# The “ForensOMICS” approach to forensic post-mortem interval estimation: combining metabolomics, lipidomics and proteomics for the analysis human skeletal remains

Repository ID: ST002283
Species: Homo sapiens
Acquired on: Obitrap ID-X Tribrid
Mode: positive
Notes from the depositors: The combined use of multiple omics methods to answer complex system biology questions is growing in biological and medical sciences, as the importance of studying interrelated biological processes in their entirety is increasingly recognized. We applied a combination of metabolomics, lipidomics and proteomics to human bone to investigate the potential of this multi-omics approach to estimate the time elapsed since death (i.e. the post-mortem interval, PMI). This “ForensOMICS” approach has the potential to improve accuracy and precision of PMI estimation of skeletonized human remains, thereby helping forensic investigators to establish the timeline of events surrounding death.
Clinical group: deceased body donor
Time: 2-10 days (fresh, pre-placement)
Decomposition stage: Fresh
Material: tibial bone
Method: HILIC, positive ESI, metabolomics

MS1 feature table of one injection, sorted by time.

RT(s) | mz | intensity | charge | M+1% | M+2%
179 | 344.2423 | 9.2e4 | - | - | -
179 | 474.2332 | 9.1e4 | - | - | -
179 | 480.4246 | 9.0e4 | - | - | -
179 | 700.5545 | 8.8e4 | - | - | -
179 | 612.5027 | 8.6e4 | - | - | -
179 | 294.1422 | 8.1e4 | - | - | -
179 | 320.1593 | 8.0e4 | - | - | -
179 | 692.4479 | 8.0e4 | - | - | -
179 | 464.4294 | 7.6e4 | - | - | -
179 | 135.0548 | 7.2e4 | - | - | -
179 | 163.1224 | 7.2e4 | - | - | -
179 | 476.2105 | 7.1e4 | - | - | -
179 | 213.0862 | 7.0e4 | - | - | -
179 | 292.1263 | 6.7e4 | - | - | -
179 | 154.0857 | 6.5e4 | - | - | -
180 | 402.2337 | 2.1e5 | - | - | -
180 | 424.2169 | 8.5e4 | - | - | -
181 | 483.2914 | 3.4e5 | 1 | 22 | -
181 | 264.1311 | 2.4e5 | - | - | -
181 | 214.1179 | 1.6e5 | - | - | -
181 | 505.2732 | 1.5e5 | - | - | -
181 | 129.0654 | 8.9e4 | - | - | -
181 | 506.3155 | 8.7e4 | - | - | -
181 | 335.1315 | 7.7e4 | - | - | -
181 | 373.2078 | 7.1e4 | - | - | -
181 | 134.0708 | 3.9e5 | - | - | -
181 | 669.7534 | 2.4e5 | 3 | 87 | -
181 | 299.1704 | 2.3e5 | - | - | -
181 | 418.2640 | 2.1e5 | - | - | -
181 | 655.7463 | 2.0e5 | - | - | -
181 | 304.1282 | 1.4e5 | - | - | -
181 | 321.1532 | 1.4e5 | - | - | -
181 | 384.2235 | 1.3e5 | - | - | -
181 | 343.1369 | 1.2e5 | - | - | -
181 | 462.2901 | 1.2e5 | - | - | -
181 | 379.1941 | 1.2e5 | - | - | -
181 | 143.0810 | 1.2e5 | - | - | -
181 | 406.2054 | 1.1e5 | - | - | -
181 | 336.1521 | 8.4e4 | - | - | -
181 | 357.2236 | 8.2e4 | - | - | -
181 | 387.1868 | 7.1e4 | - | - | -
181 | 330.2628 | 7.0e4 | - | - | -
181 | 389.1795 | 7.0e4 | - | - | -
181 | 236.1005 | 6.3e4 | - | - | -
182 | 666.4315 | 3.0e5 | 1 | 54 | -
182 | 323.1316 | 1.9e5 | - | - | -
182 | 357.2113 | 1.7e5 | - | - | -
182 | 301.1496 | 1.6e5 | - | - | -
182 | 131.1174 | 1.5e5 | - | - | -
182 | 684.4283 | 1.2e5 | 3 | 127 | -
182 | 374.2380 | 1.0e5 | - | - | -
182 | 508.3020 | 8.3e4 | - | - | -
182 | 901.6225 | 6.5e4 | - | - | -
182 | 517.8301 | 6.3e4 | - | - | -
182 | 420.2212 | 1.6e5 | - | - | -
182 | 243.1694 | 1.4e5 | - | - | -
182 | 359.2029 | 8.6e4 | - | - | -
183 | 156.1126 | 2.2e5 | - | - | -
183 | 346.2076 | 9.4e4 | - | - | -
184 | 371.3264 | 3.9e5 | 1 | 25 | -
184 | 227.1019 | 9.0e4 | - | - | -
184 | 398.2392 | 1.4e5 | - | - | -
184 | 242.1127 | 1.2e5 | - | - | -
184 | 298.1387 | 8.9e4 | - | - | -
184 | 703.5730 | 7.7e4 | - | - | -
185 | 340.2587 | 3.2e5 | 1 | 26 | -
185 | 449.2385 | 1.6e5 | - | - | -
185 | 449.1997 | 9.4e4 | - | - | -
186 | 355.1968 | 1.4e5 | - | - | -
186 | 394.2057 | 1.3e5 | - | - | -
186 | 372.2236 | 1.3e5 | - | - | -
186 | 340.1648 | 9.4e4 | - | - | -
186 | 245.1488 | 7.2e4 | - | - | -
186 | 258.1439 | 7.1e4 | - | - | -
186 | 395.1910 | 6.3e4 | - | - | -
186 | 140.0701 | 3.2e5 | - | - | -
186 | 313.1855 | 3.0e5 | - | - | -
186 | 399.2231 | 3.0e5 | - | - | -
186 | 666.3886 | 3.0e5 | 1 | 30 | -
186 | 230.1743 | 2.9e5 | - | - | -
186 | 472.2755 | 2.7e5 | 1 | 19 | -
186 | 229.1903 | 2.6e5 | - | - | -
186 | 112.0752 | 2.3e5 | - | - | -
186 | 167.0809 | 2.1e5 | - | - | -
186 | 161.1068 | 2.0e5 | - | - | -
186 | 367.1971 | 1.8e5 | - | - | -
186 | 652.4131 | 1.8e5 | - | - | -
186 | 421.2052 | 1.7e5 | - | - | -
186 | 261.0949 | 1.6e5 | - | - | -
186 | 213.1226 | 1.6e5 | - | - | -
186 | 328.1856 | 1.6e5 | - | - | -
186 | 383.2399 | 1.5e5 | - | - | -
186 | 269.1590 | 1.4e5 | - | - | -
186 | 754.4406 | 1.4e5 | - | - | -
186 | 313.1495 | 1.4e5 | - | - | -
186 | 296.1230 | 1.3e5 | - | - | -
186 | 444.2807 | 1.3e5 | - | - | -
186 | 181.1078 | 1.2e5 | - | - | -
186 | 386.2388 | 1.2e5 | - | - | -
186 | 339.2020 | 1.2e5 | - | - | -
186 | 269.1124 | 1.1e5 | - | - | -
186 | 287.1703 | 1.1e5 | - | - | -
186 | 272.1596 | 9.7e4 | - | - | -
186 | 268.2010 | 9.4e4 | - | - | -
186 | 229.1175 | 9.3e4 | - | - | -
186 | 322.1374 | 9.2e4 | - | - | -
186 | 312.1542 | 9.2e4 | - | - | -
186 | 136.1116 | 9.1e4 | - | - | -
186 | 186.0867 | 9.0e4 | - | - | -
186 | 201.1226 | 8.9e4 | - | - | -
186 | 843.5806 | 8.5e4 | - | - | -
186 | 180.1013 | 8.1e4 | - | - | -
186 | 274.1541 | 8.0e4 | - | - | -
186 | 699.1034 | 8.0e4 | - | - | -
186 | 295.1388 | 7.8e4 | - | - | -
186 | 457.2761 | 7.6e4 | - | - | -
186 | 151.1225 | 7.5e4 | - | - | -
186 | 345.2125 | 7.3e4 | - | - | -
186 | 241.1174 | 6.9e4 | - | - | -
186 | 326.1700 | 6.8e4 | - | - | -
186 | 151.0497 | 6.4e4 | - | - | -
186 | 136.0388 | 6.4e4 | - | - | -
187 | 157.0966 | 2.2e5 | - | - | -
187 | 710.4145 | 1.7e5 | 1 | 37 | -
187 | 265.1152 | 1.2e5 | - | - | -
187 | 284.1595 | 1.2e5 | - | - | -
187 | 194.1169 | 1.1e5 | - | - | -
187 | 239.1131 | 1.0e5 | - | - | -
187 | 288.1908 | 9.7e4 | - | - | -
187 | 268.1647 | 9.7e4 | - | - | -
187 | 358.2439 | 9.2e4 | - | - | -
187 | 332.2282 | 8.3e4 | - | - | -
187 | 367.1605 | 8.1e4 | - | - | -
187 | 124.0752 | 7.6e4 | - | - | -
187 | 122.0708 | 7.0e4 | - | - | -
188 | 284.1231 | 3.2e5 | 1 | 16 | -
188 | 296.1595 | 2.5e5 | - | - | -
188 | 173.4610 | 2.4e5 | - | - | -
188 | 158.0807 | 1.9e5 | - | - | -
188 | 401.2023 | 1.9e5 | - | - | -
188 | 137.0705 | 1.8e5 | - | - | -
188 | 192.1377 | 1.7e5 | - | - | -
188 | 309.1527 | 1.7e5 | - | - | -
188 | 419.3149 | 1.6e5 | 1 | 25 | -
188 | 430.2640 | 1.6e5 | 2 | 41 | -
188 | 408.2507 | 1.4e5 | - | - | -
188 | 162.1118 | 1.3e5 | - | - | -
188 | 195.1121 | 1.1e5 | - | - | -
188 | 149.0704 | 1.1e5 | - | - | -
188 | 173.0915 | 1.1e5 | - | - | -
188 | 202.1180 | 1.0e5 | - | - | -
188 | 312.1908 | 1.0e5 | - | - | -
188 | 212.1386 | 9.7e4 | - | - | -
188 | 484.2754 | 9.6e4 | - | - | -
188 | 464.3723 | 9.4e4 | - | - | -
188 | 152.0701 | 9.4e4 | - | - | -
188 | 371.2398 | 9.4e4 | - | - | -
188 | 230.1491 | 9.3e4 | - | - | -
188 | 251.1016 | 8.9e4 | - | - | -
188 | 113.0705 | 8.6e4 | - | - | -
188 | 254.1490 | 8.4e4 | - | - | -
188 | 329.1808 | 7.3e4 | - | - | -
188 | 350.0927 | 7.3e4 | - | - | -
188 | 120.0803 | 7.2e4 | - | - | -
188 | 223.1070 | 7.0e4 | - | - | -
188 | 230.1128 | 6.7e4 | - | - | -
188 | 110.0596 | 3.8e5 | - | - | -
188 | 185.0914 | 3.1e5 | - | - | -
188 | 224.1002 | 2.8e5 | - | - | -
188 | 111.0549 | 1.7e5 | - | - | -
188 | 273.1548 | 1.0e5 | - | - | -
188 | 247.1756 | 7.7e4 | - | - | -
188 | 301.1860 | 6.7e4 | - | - | -
189 | 299.1704 | 1.8e5 | - | - | -
189 | 291.1053 | 1.3e5 | - | - | -
189 | 142.0494 | 1.1e5 | - | - | -
189 | 252.0970 | 9.4e4 | - | - | -
189 | 383.2284 | 9.0e4 | - | - | -
189 | 184.1074 | 2.5e5 | - | - | -
189 | 168.0650 | 1.5e5 | - | - | -
189 | 287.1106 | 1.4e5 | - | - | -
189 | 452.2770 | 9.9e4 | - | - | -
189 | 144.0650 | 9.1e4 | - | - | -
189 | 149.0228 | 7.1e4 | - | - | -
190 | 125.1069 | 2.4e5 | - | - | -
190 | 213.1703 | 7.9e4 | - | - | -
190 | 130.1334 | 3.5e5 | - | - | -
190 | 265.1286 | 2.9e5 | - | - | -
190 | 314.1700 | 2.9e5 | - | - | -
190 | 115.1225 | 2.4e5 | - | - | -
190 | 250.0926 | 1.6e5 | - | - | -
190 | 292.2109 | 1.3e5 | - | - | -
190 | 100.0753 | 1.2e5 | - | - | -
190 | 226.0815 | 1.1e5 | - | - | -
190 | 231.0968 | 1.0e5 | - | - | -
190 | 102.1273 | 8.3e4 | - | - | -
190 | 209.0914 | 7.4e4 | - | - | -
190 | 198.0867 | 7.0e4 | - | - | -
190 | 149.1068 | 7.0e4 | - | - | -
190 | 202.1067 | 6.8e4 | - | - | -
190 | 178.1220 | 6.8e4 | - | - | -
190 | 225.1590 | 6.6e4 | - | - | -
191 | 302.1337 | 1.7e5 | - | - | -
191 | 201.9751 | 1.1e5 | - | - | -
191 | 239.1382 | 8.9e4 | - | - | -
191 | 211.1434 | 7.6e4 | - | - | -
192 | 128.0702 | 2.9e5 | - | - | -
192 | 260.1848 | 2.4e5 | 1 | 15 | -
192 | 127.0498 | 1.6e5 | - | - | -
192 | 359.2282 | 1.0e5 | - | - | -
192 | 240.1335 | 1.4e5 | - | - | -
192 | 268.2011 | 1.3e5 | - | - | -
192 | 474.2896 | 1.0e5 | - | - | -
192 | 496.3029 | 9.0e4 | - | - | -
192 | 518.3156 | 8.6e4 | - | - | -
192 | 347.1918 | 8.4e4 | - | - | -
193 | 214.1543 | 1.1e5 | - | - | -
193 | 288.1545 | 9.9e4 | - | - | -
193 | 410.1704 | 8.1e4 | - | - | -
194 | 341.1802 | 3.7e5 | 1 | 12 | -
194 | 386.2383 | 2.4e5 | 1 | 17 | -
194 | 385.2073 | 2.4e5 | - | - | -
194 | 270.2168 | 1.7e5 | - | - | -
194 | 328.1857 | 1.3e5 | - | - | -
194 | 328.1493 | 7.7e4 | - | - | -
194 | 350.1681 | 6.4e4 | - | - | -
195 | 128.1429 | 2.2e5 | - | - | -
195 | 352.2313 | 2.0e5 | - | - | -
195 | 564.2649 | 1.6e5 | 1 | 33 | -
195 | 407.1891 | 1.4e5 | - | - | -
195 | 227.2111 | 1.2e5 | - | - | -
195 | 112.0752 | 1.2e5 | - | - | -
195 | 636.4445 | 1.2e5 | - | - | -
195 | 241.1287 | 1.1e5 | - | - | -
195 | 173.4608 | 1.1e5 | - | - | -
195 | 286.1864 | 1.0e5 | - | - | -
195 | 183.1121 | 9.9e4 | - | - | -
195 | 398.2392 | 9.4e4 | - | - | -
195 | 295.1756 | 9.4e4 | - | - | -
195 | 267.1442 | 9.3e4 | - | - | -
195 | 187.1071 | 9.0e4 | - | - | -
195 | 310.1368 | 8.9e4 | - | - | -
195 | 273.1913 | 7.3e4 | - | - | -
195 | 540.3287 | 7.2e4 | - | - | -
195 | 236.1638 | 6.7e4 | - | - | -
195 | 438.2338 | 6.3e4 | - | - | -
196 | 363.1622 | 2.8e5 | - | - | -
196 | 115.1225 | 2.7e5 | - | - | -
196 | 140.0701 | 2.5e5 | - | - | -
196 | 336.1657 | 8.4e4 | - | - | -
196 | 230.2107 | 7.0e4 | - | - | -
196 | 129.0654 | 4.0e5 | - | - | -
196 | 178.1333 | 2.6e5 | 1 | 15 | -
196 | 475.2176 | 2.0e5 | 1 | 29 | -
196 | 463.2268 | 8.0e4 | - | - | -
196 | 280.1274 | 6.3e4 | - | - | -
197 | 319.1354 | 3.9e5 | - | - | -
197 | 449.2110 | 2.9e5 | 1 | 19 | -
197 | 196.1074 | 1.8e5 | - | - | -
197 | 252.0736 | 1.5e5 | - | - | -
197 | 342.2115 | 2.3e5 | - | - | -
198 | 164.1176 | 1.3e5 | - | - | -
198 | 316.1493 | 1.3e5 | - | - | -
198 | 197.0969 | 6.6e4 | - | - | -
198 | 338.1311 | 8.8e4 | - | - | -
199 | 131.0810 | 8.5e4 | - | - | -
199 | 498.2548 | 7.2e4 | - | - | -
200 | 321.1523 | 2.3e5 | - | - | -
200 | 224.0999 | 2.2e5 | - | - | -
200 | 157.0966 | 2.1e5 | - | - | -
200 | 226.1178 | 2.1e5 | - | - | -
200 | 198.1230 | 1.6e5 | - | - | -
200 | 308.1571 | 1.4e5 | - | - | -
200 | 282.1436 | 1.3e5 | - | - | -
200 | 300.1543 | 9.3e4 | - | - | -
200 | 471.7946 | 9.3e4 | - | - | -
200 | 357.2237 | 9.2e4 | - | - | -
200 | 351.1634 | 8.5e4 | - | - | -
200 | 243.1806 | 8.5e4 | - | - | -
200 | 713.0074 | 7.2e4 | - | - | -
200 | 368.1923 | 6.9e4 | - | - | -
200 | 209.0912 | 6.9e4 | - | - | -
200 | 312.1543 | 6.3e4 | - | - | -
200 | 646.9683 | 6.2e4 | - | - | -
200 | 638.4007 | 1.8e5 | - | - | -
200 | 248.0997 | 1.8e5 | - | - | -
200 | 299.1703 | 1.6e5 | - | - | -
200 | 142.1221 | 1.4e5 | - | - | -
200 | 327.1652 | 1.3e5 | - | - | -
200 | 270.1537 | 1.2e5 | - | - | -
200 | 705.0096 | 1.2e5 | - | - | -
200 | 306.1436 | 1.1e5 | - | - | -
200 | 240.2313 | 1.1e5 | - | - | -
200 | 327.0071 | 1.1e5 | - | - | -
200 | 128.1177 | 9.5e4 | - | - | -
200 | 122.0959 | 9.5e4 | - | - | -
200 | 235.1168 | 9.4e4 | - | - | -
200 | 254.1853 | 8.8e4 | - | - | -
200 | 394.3517 | 7.9e4 | - | - | -
200 | 397.2802 | 7.9e4 | - | - | -
200 | 271.1754 | 7.3e4 | - | - | -
200 | 207.1220 | 6.7e4 | - | - | -
200 | 328.1256 | 6.3e4 | - | - | -
201 | 185.0914 | 4.0e5 | 1 | 11 | -
201 | 206.0917 | 8.8e4 | - | - | -
202 | 639.4030 | 6.4e4 | - | - | -
203 | 128.0701 | 1.8e5 | - | - | -
203 | 309.1525 | 1.0e5 | - | - | -
203 | 287.1703 | 7.0e4 | - | - | -
203 | 397.2074 | 1.7e5 | - | - | -
203 | 455.2604 | 1.2e5 | - | - | -
203 | 355.1604 | 8.2e4 | - | - | -
203 | 332.2282 | 6.6e4 | - | - | -
204 | 254.1590 | 2.1e5 | - | - | -
204 | 209.1013 | 1.9e5 | - | - | -
204 | 384.2237 | 1.2e5 | - | - | -
204 | 137.1068 | 1.1e5 | - | - | -
204 | 406.2054 | 1.0e5 | - | - | -
204 | 458.2600 | 6.9e4 | - | - | -
205 | 115.0861 | 4.1e5 | - | - | -
205 | 250.1154 | 4.0e5 | 1 | 8 | -
205 | 149.1068 | 2.3e5 | - | - | -
205 | 270.1440 | 1.4e5 | - | - | -
205 | 727.0229 | 1.4e5 | - | - | -
205 | 286.1863 | 1.2e5 | - | - | -
205 | 298.1751 | 8.4e4 | - | - | -
205 | 184.0962 | 8.0e4 | - | - | -
205 | 102.1273 | 8.0e4 | - | - | -
205 | 426.2340 | 7.8e4 | - | - | -
205 | 185.1277 | 6.3e4 | - | - | -
205 | 419.1895 | 6.3e4 | - | - | -
205 | 231.1695 | 1.4e5 | - | - | -
205 | 273.1912 | 8.4e4 | - | - | -
206 | 144.1013 | 1.2e5 | - | - | -
206 | 154.0969 | 9.5e4 | - | - | -
206 | 636.3847 | 7.2e4 | - | - | -
207 | 272.1595 | 2.6e5 | 1 | 13 | -
208 | 213.1226 | 3.9e5 | 1 | 13 | -
208 | 734.0178 | 3.7e5 | - | - | -
208 | 294.1415 | 2.5e5 | - | - | -
208 | 328.1492 | 1.9e5 | - | - | -
208 | 131.0810 | 1.7e5 | - | - | -
208 | 127.1224 | 1.5e5 | - | - | -
208 | 167.0809 | 1.4e5 | - | - | -
208 | 270.1075 | 1.2e5 | - | - | -
208 | 184.1073 | 1.2e5 | - | - | -
208 | 373.2077 | 1.1e5 | - | - | -
208 | 255.1330 | 1.1e5 | - | - | -
208 | 843.5803 | 1.1e5 | - | - | -
208 | 412.2183 | 9.0e4 | - | - | -
208 | 480.4247 | 8.4e4 | - | - | -
208 | 666.1290 | 7.8e4 | 3 | 85 | -
208 | 238.1177 | 7.7e4 | - | - | -
208 | 866.0955 | 7.5e4 | - | - | -
208 | 651.4538 | 7.3e4 | - | - | -
208 | 524.7071 | 7.2e4 | - | - | -
208 | 235.2372 | 6.7e4 | - | - | -
208 | 265.1172 | 1.7e5 | - | - | -
208 | 114.0545 | 1.2e5 | - | - | -
208 | 121.0391 | 1.1e5 | - | - | -
208 | 475.3242 | 9.5e4 | - | - | -
209 | 102.0545 | 2.6e5 | - | - | -
209 | 142.0969 | 2.3e5 | - | - | -
209 | 229.0982 | 1.5e5 | - | - | -
209 | 129.1017 | 1.1e5 | - | - | -
209 | 287.1591 | 1.1e5 | - | - | -
209 | 655.8789 | 9.4e4 | - | - | -
209 | 287.0993 | 8.8e4 | - | - | -
209 | 251.0801 | 7.8e4 | - | - | -
209 | 143.0809 | 7.0e4 | - | - | -
211 | 282.1438 | 3.6e5 | 1 | 13 | -
211 | 311.1339 | 2.6e5 | 1 | 16 | -
211 | 227.1018 | 2.6e5 | - | - | -
211 | 152.0812 | 2.4e5 | - | - | -
211 | 321.1524 | 2.2e5 | - | - | -
211 | 177.0764 | 2.1e5 | - | - | -
211 | 138.0656 | 1.7e5 | - | - | -
211 | 528.3124 | 1.5e5 | - | - | -
211 | 254.1490 | 1.2e5 | - | - | -
211 | 168.1125 | 1.2e5 | - | - | -
211 | 360.1869 | 1.2e5 | - | - | -
211 | 199.1070 | 1.1e5 | - | - | -
211 | 556.2614 | 8.9e4 | - | - | -
211 | 155.0809 | 7.5e4 | - | - | -
211 | 598.0839 | 7.5e4 | - | - | -
211 | 337.1859 | 7.4e4 | - | - | -
211 | 612.7589 | 7.3e4 | - | - | -
211 | 469.8612 | 7.2e4 | - | - | -
211 | 280.1279 | 6.9e4 | - | - | -
211 | 848.5119 | 6.6e4 | - | - | -
211 | 511.2861 | 6.4e4 | - | - | -
211 | 333.1158 | 6.4e4 | - | - | -
211 | 276.1696 | 2.8e5 | 1 | 14 | -
211 | 295.1367 | 2.6e5 | - | - | -
211 | 266.1122 | 1.6e5 | - | - | -
211 | 592.7521 | 1.5e5 | - | - | -
211 | 814.5736 | 1.3e5 | - | - | -
211 | 744.5810 | 9.7e4 | - | - | -
212 | 564.3572 | 3.2e5 | - | - | -
212 | 835.5835 | 2.9e5 | 2 | 90 | -
